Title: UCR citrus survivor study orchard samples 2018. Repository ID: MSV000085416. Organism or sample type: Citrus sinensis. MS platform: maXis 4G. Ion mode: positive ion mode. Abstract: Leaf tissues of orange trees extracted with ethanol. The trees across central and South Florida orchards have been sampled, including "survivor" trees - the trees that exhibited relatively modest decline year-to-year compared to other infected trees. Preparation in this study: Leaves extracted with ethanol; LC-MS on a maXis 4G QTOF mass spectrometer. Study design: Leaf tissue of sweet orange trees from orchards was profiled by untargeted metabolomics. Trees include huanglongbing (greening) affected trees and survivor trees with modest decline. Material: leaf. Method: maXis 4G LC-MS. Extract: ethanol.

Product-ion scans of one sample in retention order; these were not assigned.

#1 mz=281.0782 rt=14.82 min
strong (>30%): 281.080
medium (5-30%): 111.984 137.137 185.059 220.930 234.044 247.922 259.893 260.889 272.072

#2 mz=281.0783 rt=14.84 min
strong (>30%): 281.079
medium (5-30%): 216.035 231.898 248.088 251.916 259.892 271.091
weak (<5%): 169.088 211.890 263.216

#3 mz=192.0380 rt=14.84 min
strong (>30%): 128.950 172.027 185.057 192.040
medium (5-30%): 146.954 151.014 170.040 171.034 181.028 189.057

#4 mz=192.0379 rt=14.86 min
strong (>30%): 128.950 131.973 160.016 171.026 172.026 181.029 183.036 185.059 189.056 192.035

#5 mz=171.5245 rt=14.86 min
strong (>30%): 84.960 122.020 130.005 131.929 139.984 150.015 159.042 160.017 161.034 169.020

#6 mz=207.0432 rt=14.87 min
strong (>30%): 84.960 125.987 143.997 196.037 200.046 207.043
medium (5-30%): 128.950 158.966 185.056 205.045

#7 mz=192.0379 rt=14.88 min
strong (>30%): 128.949 160.015 163.019 164.982 167.968 168.032 172.026 175.039 185.057 192.037

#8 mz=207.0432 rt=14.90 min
strong (>30%): 84.959 125.986 146.962 185.058 196.032 205.043 207.042
medium (5-30%): 129.066 143.993 146.003

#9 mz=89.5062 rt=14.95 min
strong (>30%): 87.004
medium (5-30%): 77.998 81.937 82.996 86.007 88.003
weak (<5%): 77.000 78.999 79.997 81.997

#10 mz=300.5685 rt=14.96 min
strong (>30%): 175.038 176.042 213.054 231.099
medium (5-30%): 185.062 214.055 228.081 280.061 286.010 290.083

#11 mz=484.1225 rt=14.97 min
strong (>30%): 229.086 259.097
medium (5-30%): 189.056 213.054 251.067 252.070 260.100 283.003 370.086 379.094

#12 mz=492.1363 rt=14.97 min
strong (>30%): 265.083
medium (5-30%): 213.056 229.084 251.068 266.087 267.098 272.070 281.072 378.103 386.108

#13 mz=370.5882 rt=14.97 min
strong (>30%): 213.053 329.009 347.021
medium (5-30%): 228.075 229.088 276.982 285.021 303.032 330.007 348.026

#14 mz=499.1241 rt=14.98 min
strong (>30%): 229.086 259.096 385.092 394.095
medium (5-30%): 213.053 243.066 252.067 268.101 395.095 499.130

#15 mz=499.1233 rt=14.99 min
strong (>30%): 213.055 229.086 259.096 385.092 394.097
medium (5-30%): 230.083 243.102 268.106 302.995 384.108

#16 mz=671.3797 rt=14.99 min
strong (>30%): 345.240 349.141
medium (5-30%): 213.053 243.172 346.242 350.145
weak (<5%): 125.056 244.179 326.153 347.251

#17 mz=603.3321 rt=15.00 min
strong (>30%): 213.054 345.241 349.140
medium (5-30%): 81.031 125.056 228.076 243.173 281.082 346.243 374.004

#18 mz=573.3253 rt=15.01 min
strong (>30%): 345.240 349.142
medium (5-30%): 125.057 213.056 243.068 243.172 346.244 364.025
weak (<5%): 81.032 163.144

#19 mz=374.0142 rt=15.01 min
strong (>30%): 185.059 213.055
medium (5-30%): 186.063 200.043 214.057 228.078 229.083 243.065 327.159 330.110

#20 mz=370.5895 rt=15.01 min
strong (>30%): 213.055 329.011 347.021
medium (5-30%): 228.078 229.087 234.968 244.987 285.018 303.030 348.023

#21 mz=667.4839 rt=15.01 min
strong (>30%): 345.239 349.141
medium (5-30%): 107.085 125.056 243.063 243.169 346.243
weak (<5%): 213.051 401.115 403.107
